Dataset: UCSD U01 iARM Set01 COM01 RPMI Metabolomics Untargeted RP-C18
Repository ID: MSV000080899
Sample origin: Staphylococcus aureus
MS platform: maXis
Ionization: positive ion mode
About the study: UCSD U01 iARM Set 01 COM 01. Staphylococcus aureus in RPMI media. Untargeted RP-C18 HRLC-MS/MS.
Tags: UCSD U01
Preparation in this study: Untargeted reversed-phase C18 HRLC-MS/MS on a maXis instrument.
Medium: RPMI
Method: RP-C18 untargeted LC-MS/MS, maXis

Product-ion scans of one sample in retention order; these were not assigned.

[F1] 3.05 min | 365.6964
70.074	36
84.053	11
84.090	19
86.105	12
104.062	16
110.080	15
120.089	20
129.111	28
130.095	15
147.122	34
167.091	100
217.145	27
226.164	14
244.176	77

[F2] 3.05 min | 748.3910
217.143	25
226.165	11
233.106	12
244.176	100
245.139	14
245.179	13
261.101	22
358.156	12
488.302	39
489.305	11
682.377	10
730.380	9
746.376	18
748.391	93

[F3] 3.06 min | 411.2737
70.074	14
98.105	9
112.120	14
141.147	14
153.111	100
154.115	10
169.143	57
170.146	6
181.107	31
197.138	43
215.149	84
216.152	9
298.188	54
299.191	8

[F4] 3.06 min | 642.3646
70.074	7
115.095	10
198.133	17
226.129	72
227.131	9
258.119	6
355.174	36
356.176	7
357.189	11
375.201	9
455.229	15
472.256	100
473.258	25
525.283	6

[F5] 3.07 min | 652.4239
70.074	3
147.086	10
169.143	15
185.175	6
197.139	11
213.170	13
227.114	3
244.141	100
245.143	13
310.226	17
311.228	3
409.296	6
440.267	16
441.270	4

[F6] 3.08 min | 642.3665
70.074	8
115.096	11
198.134	19
226.130	79
227.132	10
244.141	9
258.120	7
355.175	39
356.178	8
357.190	13
375.201	10
455.231	16
472.257	100
473.260	25

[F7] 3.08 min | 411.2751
70.074	15
98.105	9
112.121	13
141.148	12
153.112	100
154.115	9
169.143	54
170.147	6
181.107	30
197.139	41
215.150	82
216.153	9
298.188	51
299.192	7

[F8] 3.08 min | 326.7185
70.074	64
72.090	29
84.053	12
86.105	41
130.059	53
147.086	84
169.143	75
183.160	14
185.175	63
197.139	18
211.155	12
213.171	32
227.114	32
244.141	100

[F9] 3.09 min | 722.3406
203.128	4
226.130	7
234.120	4
244.140	13
267.128	9
295.123	5
323.185	6
328.179	5
331.174	18
341.196	7
392.180	9
428.230	100
429.232	23
722.341	9

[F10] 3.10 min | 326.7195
70.074	78
72.090	36
84.054	13
86.105	48
130.059	62
147.086	95
169.144	81
183.160	14
185.176	66
197.139	20
211.155	14
213.171	33
227.114	34
244.141	100

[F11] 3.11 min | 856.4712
186.134	8
229.166	22
284.137	46
369.229	16
397.224	47
398.227	10
496.295	24
497.255	7
610.341	13
643.353	100
644.356	36
645.359	7
709.413	9
856.471	30

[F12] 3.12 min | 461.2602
70.074	15
101.080	4
104.062	4
110.080	2
112.085	1
113.080	2
157.107	44
158.110	4
183.159	4
205.111	25
206.114	3
229.166	100
230.169	15
233.107	3

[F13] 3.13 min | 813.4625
183.160	19
211.155	26
217.130	41
294.195	18
312.205	86
313.208	16
318.180	42
383.208	15
496.295	15
528.322	100
529.325	30
597.345	61
598.349	23
813.463	37

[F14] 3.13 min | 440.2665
70.075	54
86.105	31
129.112	89
130.059	26
136.085	100
147.087	34
169.144	48
197.139	33
217.144	42
226.130	39
227.115	32
244.141	73
294.195	27
391.248	43

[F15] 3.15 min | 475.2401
70.074	13
104.062	4
126.064	2
153.076	5
154.060	2
159.069	4
171.087	31
172.090	3
183.160	6
219.091	21
220.094	2
229.167	100
230.170	15
247.087	3

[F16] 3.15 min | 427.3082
70.074	14
72.090	5
86.106	10
155.091	2
169.144	4
183.160	1
185.175	13
186.179	2
213.171	3
215.151	100
216.154	12
229.167	1
284.138	2
328.238	2

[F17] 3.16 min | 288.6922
70.075	15
86.106	6
93.054	3
95.070	5
110.081	100
111.083	6
116.080	23
138.076	5
178.145	42
179.148	5
206.140	4
223.167	44
224.170	5
251.163	18

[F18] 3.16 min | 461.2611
70.075	24
110.080	49
120.090	9
157.107	47
178.145	19
183.160	18
201.135	11
205.112	24
211.155	9
223.167	58
224.170	10
229.166	100
230.170	15
251.163	37

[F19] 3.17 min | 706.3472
195.124	3
226.130	7
229.167	6
234.120	4
251.134	8
279.129	7
323.186	5
331.176	22
332.179	4
341.196	3
428.231	100
429.234	24
430.236	3
706.349	3

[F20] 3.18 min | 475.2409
70.075	14
104.062	4
126.065	2
153.076	5
154.061	2
159.069	4
171.087	33
172.090	3
183.160	6
219.092	22
220.095	3
229.167	100
230.170	15
247.088	2

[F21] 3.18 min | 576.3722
110.081	36
116.080	15
178.145	17
183.160	57
211.156	73
212.159	10
223.167	100
224.170	14
229.167	13
251.163	82
252.166	13
326.222	42
461.306	15
576.373	24

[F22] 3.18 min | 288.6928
70.075	16
83.070	3
86.106	6
95.069	5
110.081	100
111.083	6
116.080	22
138.076	5
178.145	43
179.148	4
206.140	5
223.168	44
224.170	5
251.163	17

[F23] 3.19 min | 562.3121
70.075	5
104.062	12
130.096	6
141.076	3
157.108	3
175.119	11
183.160	2
185.103	20
203.114	13
229.116	2
229.167	100
230.170	13
316.147	5
360.211	9

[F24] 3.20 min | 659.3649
70.075	6
171.124	4
217.145	23
218.149	3
245.126	100
246.130	13
268.179	11
387.256	4
392.198	7
415.252	4
489.254	19
490.257	5
560.293	3
659.365	3

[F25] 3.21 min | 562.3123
70.075	6
104.062	12
130.096	5
141.076	3
157.108	3
175.119	11
183.160	2
185.103	21
203.114	13
229.116	2
229.167	100
230.170	13
316.147	5
360.211	8

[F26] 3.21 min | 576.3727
110.081	38
116.080	15
178.145	18
183.160	59
211.156	73
212.159	11
223.168	100
224.170	15
229.167	21
251.163	82
252.166	13
326.222	40
461.306	15
576.373	24

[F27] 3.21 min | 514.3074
70.075	8
72.090	4
159.087	13
160.090	1
183.160	4
187.083	12
188.085	1
226.132	1
229.167	100
230.170	15
241.131	2
284.138	1
286.153	1
328.239	2

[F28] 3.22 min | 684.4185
86.106	8
185.176	4
213.099	7
215.151	15
230.126	100
231.129	12
243.147	84
244.150	12
329.197	8
356.234	50
357.237	11
427.310	7
455.306	14
684.419	5

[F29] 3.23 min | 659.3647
70.075	6
171.124	4
217.146	23
218.149	3
245.127	100
246.130	13
268.179	10
387.256	4
392.198	7
415.252	4
489.254	19
490.258	5
560.294	3
659.365	3

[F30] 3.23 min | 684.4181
86.106	8
185.176	5
213.099	7
215.151	15
230.126	100
231.129	11
243.147	87
244.150	12
329.198	8
356.234	49
357.237	11
427.310	6
455.306	13
684.419	4

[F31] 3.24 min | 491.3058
70.075	12
72.090	1
136.086	43
137.089	4
183.160	3
229.167	100
230.170	15
231.173	1
235.157	16
236.160	3
263.152	4

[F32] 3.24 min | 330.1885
70.075	100
72.090	30
120.090	66
130.061	15
141.112	36
143.129	43
148.071	16
169.109	23
171.123	36
217.146	75
218.148	13
227.115	12
245.127	55
268.179	13

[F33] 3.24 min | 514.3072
70.075	14
72.090	4
86.106	5
110.080	6
120.091	4
129.112	5
159.087	15
169.145	5
183.160	5
187.083	12
226.131	7
229.167	100
230.170	14
244.142	4

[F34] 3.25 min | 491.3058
70.075	15
72.090	2
120.091	2
136.086	48
137.089	4
183.160	5
199.119	2
217.145	2
229.167	100
230.170	14
235.156	16
236.159	3
263.152	8
344.198	2

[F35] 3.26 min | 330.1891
70.075	100
72.091	32
84.054	14
86.106	16
116.080	17
120.091	58
130.060	21
141.113	34
143.128	42
169.108	28
171.124	33
217.146	74
227.114	14
245.126	62

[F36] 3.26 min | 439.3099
70.075	18
86.106	11
98.069	8
110.081	4
126.065	8
129.112	5
136.085	4
183.161	24
195.124	4
211.156	17
229.167	100
230.170	12
326.223	72
327.225	13

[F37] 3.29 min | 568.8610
70.075	9
129.112	8
133.071	8
198.136	6
213.099	15
226.131	31
227.134	4
230.126	100
231.129	12
243.149	5
339.219	18
440.270	4
468.265	33
469.268	9

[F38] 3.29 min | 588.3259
70.075	18
166.097	33
169.145	95
170.148	10
181.109	18
197.141	72
198.143	10
209.104	24
263.154	100
264.157	16
326.187	57
327.190	10
374.189	9
588.328	21

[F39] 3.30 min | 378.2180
70.074	100
86.106	80
115.097	24
125.081	24
130.075	25
157.071	36
167.092	62
175.082	32
183.159	23
184.120	30
212.115	43
215.151	26
229.168	66
309.160	35

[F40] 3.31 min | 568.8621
70.075	12
129.113	9
133.071	8
198.136	7
213.100	17
226.132	35
227.134	4
230.127	100
231.130	12
243.150	5
339.220	21
440.271	5
468.266	35
469.270	10

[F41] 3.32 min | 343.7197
70.075	60
112.097	35
120.091	12
127.097	20
155.093	26
157.120	16
169.120	53
186.147	39
197.116	35
214.143	100
215.146	10
217.147	16
229.168	29
311.199	12

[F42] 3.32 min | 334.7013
70.075	44
86.106	43
125.082	22
141.113	22
156.113	63
167.093	51
184.119	31
195.089	19
201.135	100
202.139	12
212.115	42
229.168	43
239.153	17
309.161	18

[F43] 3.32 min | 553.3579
70.075	5
86.106	4
126.065	3
155.129	4
183.124	4
195.125	4
200.152	27
201.155	3
228.147	8
229.168	71
230.171	9
325.203	3
326.224	100
327.227	21

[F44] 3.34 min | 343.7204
70.075	71
112.096	35
127.097	23
155.093	23
156.089	16
157.120	19
169.120	60
186.147	37
197.116	32
214.143	100
217.147	20
225.111	14
229.168	28
311.199	16

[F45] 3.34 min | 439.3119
70.075	18
86.106	15
98.070	4
116.081	21
126.065	4
183.161	100
184.165	12
211.157	90
212.161	12
229.168	36
230.171	5
324.245	11
326.225	15
439.312	7

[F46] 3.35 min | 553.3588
70.075	5
86.106	4
141.113	4
155.130	4
183.125	4
186.136	4
195.126	4
200.152	28
228.148	8
229.168	74
230.172	10
325.203	4
326.224	100
327.227	20

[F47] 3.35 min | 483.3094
70.075	29
86.106	19
155.093	9
183.161	33
195.125	10
211.158	33
215.152	100
216.155	17
244.181	9
294.198	11
308.212	18
312.208	9
391.252	12
409.264	13

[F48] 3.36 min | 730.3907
70.075	9
129.113	6
147.124	10
217.147	22
226.169	13
244.180	91
245.143	5
245.183	12
340.150	20
391.253	6
459.228	5
488.309	14
489.312	4
730.391	100

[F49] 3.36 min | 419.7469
70.075	45
127.097	17
133.071	12
155.093	100
183.161	47
213.101	27
217.147	54
230.127	81
240.185	18
245.143	34
252.149	27
337.241	38
365.236	13
399.222	24

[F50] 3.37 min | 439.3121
70.075	20
86.106	18
116.081	20
183.162	100
184.165	12
185.177	8
211.157	84
212.161	11
213.172	6
229.168	44
230.172	7
324.245	10
326.225	14
439.313	7

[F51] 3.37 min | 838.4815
230.127	27
245.143	12
252.148	11
337.241	47
338.244	9
365.236	59
366.239	14
581.371	8
594.351	97
595.354	35
609.367	27
610.369	11
741.426	8
838.482	100

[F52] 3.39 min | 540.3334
70.075	15
86.106	15
141.113	13
155.129	21
183.125	14
183.162	11
200.152	80
211.157	11
215.152	100
216.156	13
228.148	11
308.214	17
409.265	16
537.328	14

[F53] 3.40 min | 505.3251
70.075	12
86.106	7
110.082	3
120.091	2
136.086	35
137.090	3
183.162	7
201.136	2
212.115	2
217.147	2
229.169	100
230.172	14
249.174	13
250.179	2

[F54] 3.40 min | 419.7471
70.075	48
120.091	14
127.098	17
133.072	13
155.093	100
183.161	51
213.101	27
217.147	62
230.127	80
240.186	18
245.142	38
252.149	24
337.241	45
399.222	25

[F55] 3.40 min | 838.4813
183.161	9
230.127	30
245.142	13
252.149	11
337.241	51
338.244	10
365.237	64
366.239	14
428.234	9
594.351	100
595.353	36
609.367	28
610.370	12
838.482	98

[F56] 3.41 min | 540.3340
70.075	15
86.106	14
141.113	12
155.130	20
183.125	15
183.162	12
200.152	74
211.157	12
215.153	100
216.156	12
228.149	12
308.214	19
409.264	16
537.329	13

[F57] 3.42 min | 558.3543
70.075	6
126.066	5
166.098	2
167.130	2
171.161	8
195.126	5
199.157	5
229.169	2
263.154	84
264.157	15
265.161	1
360.210	100
361.214	23
362.215	3

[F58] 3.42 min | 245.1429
70.076	16
98.070	23
103.064	8
112.038	4
120.091	76
121.093	4
137.082	4
148.087	3
153.078	12
154.085	100
155.087	5
172.125	11
217.148	7
245.144	9

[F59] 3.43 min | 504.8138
70.075	23
169.146	12
197.141	20
198.138	14
213.100	26
226.132	56
229.169	16
230.127	100
231.130	12
325.204	21
339.221	28
438.293	14
468.268	39
469.270	11

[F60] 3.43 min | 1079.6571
228.149	7
308.214	14
409.265	10
537.329	9
636.400	7
638.380	28
639.383	10
764.464	10
852.520	100
853.523	45
854.527	11
865.516	31
866.516	15
1079.657	93

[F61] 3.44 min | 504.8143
70.075	27
133.072	13
169.146	11
197.142	18
198.138	14
213.101	25
226.133	59
230.128	100
231.131	14
325.204	22
339.221	30
438.293	15
468.268	38
469.272	11

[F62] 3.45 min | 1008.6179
230.128	11
339.221	9
438.293	11
468.268	16
567.341	35
568.343	10
581.357	14
652.433	10
680.429	64
681.432	24
779.502	100
780.505	45
781.508	11
1008.618	98

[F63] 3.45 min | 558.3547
70.075	7
98.071	2
126.066	5
167.130	2
171.161	8
195.126	5
199.158	5
229.169	4
263.154	90
264.158	15
327.228	2
360.211	100
361.214	24
362.216	3

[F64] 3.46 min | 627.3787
70.075	6
155.094	21
217.147	22
229.169	73
230.172	10
245.143	18
286.192	37
287.196	6
337.242	6
383.249	100
384.252	22
399.224	6
530.323	10
627.379	21

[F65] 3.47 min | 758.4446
199.121	7
217.148	16
227.117	21
229.133	5
245.143	13
268.182	11
344.201	100
345.204	18
387.260	5
415.256	5
491.275	8
588.332	41
589.335	15
758.446	14

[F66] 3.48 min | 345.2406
70.076	20
86.107	6
110.082	100
111.085	5
138.078	8
166.074	5
178.147	38
183.163	7
206.143	5
223.170	76
224.173	8
229.170	17
251.166	46
252.169	6

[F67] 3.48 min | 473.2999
70.076	18
86.106	2
120.092	9
183.162	6
217.148	34
218.151	6
229.170	100
230.172	14
231.175	2
245.144	11
246.146	1
376.243	5
377.248	1
473.299	2

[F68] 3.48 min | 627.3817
70.075	7
155.094	21
217.148	24
229.170	75
230.172	10
245.144	19
286.193	37
287.196	6
383.250	100
384.253	24
527.828	10
528.329	6
530.325	10
627.381	21

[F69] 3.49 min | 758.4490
70.076	5
199.122	8
217.149	18
227.119	25
229.134	6
245.145	14
247.146	5
268.183	12
344.203	100
345.206	20
491.278	9
588.335	39
589.338	15
758.450	13

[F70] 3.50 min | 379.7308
70.076	50
72.092	29
118.098	17
120.092	28
143.131	29
169.111	17
171.127	26
183.127	20
199.123	34
217.149	100
227.119	30
229.134	19
245.145	42
268.184	23

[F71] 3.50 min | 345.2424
70.076	23
86.107	7
110.083	100
111.085	6
138.079	8
178.148	40
183.164	8
206.144	6
223.171	74
224.174	9
229.171	13
251.167	48
252.171	5
330.213	5

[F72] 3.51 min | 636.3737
70.076	7
116.082	12
120.092	17
136.088	10
233.145	100
233.182	18
234.148	16
261.141	72
261.177	17
262.144	12
279.152	23
358.234	7
376.210	38
377.213	8

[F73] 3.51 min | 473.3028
70.076	22
86.106	4
116.082	4
120.092	16
183.164	15
211.159	6
217.149	39
218.152	5
219.163	5
229.171	100
230.175	16
245.146	12
279.189	3
376.245	8

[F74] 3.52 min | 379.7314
70.076	57
72.092	31
118.098	19
120.092	34
143.131	31
169.111	16
171.127	22
183.128	20
199.123	32
217.149	100
227.119	32
229.135	21
245.145	40
268.183	19

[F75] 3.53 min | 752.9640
215.155	41
217.150	19
227.119	25
229.171	12
245.145	14
268.184	11
326.192	11
340.183	19
344.203	100
453.272	15
489.263	14
588.336	36
653.398	14
751.408	15

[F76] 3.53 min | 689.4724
110.083	14
183.164	12
211.160	16
223.172	37
229.171	100
230.175	13
249.115	5
251.168	47
252.170	6
344.204	5
439.318	26
440.320	7
461.314	17
689.473	38

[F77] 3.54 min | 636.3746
70.076	18
116.082	18
120.092	22
183.163	13
211.160	13
229.171	19
233.145	100
233.181	22
234.148	14
244.146	29
261.141	79
261.178	23
279.153	19
376.210	39

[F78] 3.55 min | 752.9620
215.154	100
217.149	15
226.134	22
227.119	19
229.170	19
316.205	14
340.182	45
344.202	71
453.271	36
489.261	15
588.334	25
638.384	26
653.396	32
751.406	16

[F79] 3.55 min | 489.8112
70.076	21
86.107	19
115.098	10
173.142	55
198.137	13
226.134	59
229.170	100
230.174	16
326.228	47
327.232	11
340.182	70
341.186	15
425.274	15
453.271	25

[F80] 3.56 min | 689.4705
110.083	14
183.163	15
211.159	17
223.171	34
229.170	100
230.174	12
249.115	8
251.167	49
252.170	7
326.228	10
362.204	8
439.316	19
461.312	15
689.472	32

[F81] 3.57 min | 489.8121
70.076	27
86.107	16
116.082	10
173.142	52
198.138	13
226.134	58
229.170	100
230.173	14
326.228	47
327.230	12
340.182	76
341.183	16
425.275	14
453.271	25

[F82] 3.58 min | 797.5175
197.144	17
226.134	31
230.130	35
325.207	32
339.223	22
438.296	24
467.276	18
468.273	32
567.345	46
568.348	17
581.361	13
680.434	29
698.447	16
797.519	100

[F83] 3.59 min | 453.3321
70.075	33
86.107	36
98.108	25
110.083	41
116.083	21
136.088	21
154.172	93
195.164	86
211.195	65
215.155	100
223.162	28
229.170	49
239.192	50
340.241	46

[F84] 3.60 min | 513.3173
70.076	15
120.093	24
171.163	34
195.128	14
217.150	25
245.132	100
246.136	14
342.203	43
343.206	10
358.235	13
427.296	19
455.293	38
456.296	13
472.320	18

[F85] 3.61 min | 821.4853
155.095	14
169.148	43
215.155	92
272.179	43
338.156	41
385.269	35
409.233	51
437.230	100
438.233	25
550.319	44
551.322	15
581.400	26
607.343	35
608.346	13

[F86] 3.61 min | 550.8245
70.076	17
136.088	38
155.095	28
183.164	23
213.103	18
217.149	23
230.130	100
231.134	13
235.161	20
245.146	16
252.152	17
263.157	12
337.245	42
365.242	24

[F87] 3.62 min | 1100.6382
230.130	10
337.245	13
360.214	5
365.241	27
366.245	5
440.277	5
594.359	85
595.361	26
609.374	12
838.492	32
839.495	14
871.520	15
872.524	7
1100.638	100

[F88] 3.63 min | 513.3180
70.076	18
120.093	28
171.164	35
195.128	16
217.150	27
245.133	100
246.137	15
342.203	45
343.206	11
358.236	14
427.297	20
455.293	40
456.296	13
472.320	18

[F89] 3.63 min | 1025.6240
245.131	5
342.203	7
373.195	5
455.293	10
583.358	32
584.361	11
653.440	8
781.505	39
782.508	18
783.512	4
827.477	100
828.480	45
829.482	11
1025.624	59

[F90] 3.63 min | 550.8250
70.076	17
136.088	36
155.095	29
183.164	21
213.103	19
217.150	22
230.130	100
231.134	14
235.161	21
245.146	17
252.152	16
337.246	42
365.242	26
399.227	12

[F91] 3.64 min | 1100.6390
230.130	10
337.245	14
360.215	6
365.242	27
366.244	5
440.277	5
594.359	87
595.362	26
609.375	13
838.494	33
839.496	14
871.522	16
872.524	8
1100.640	100
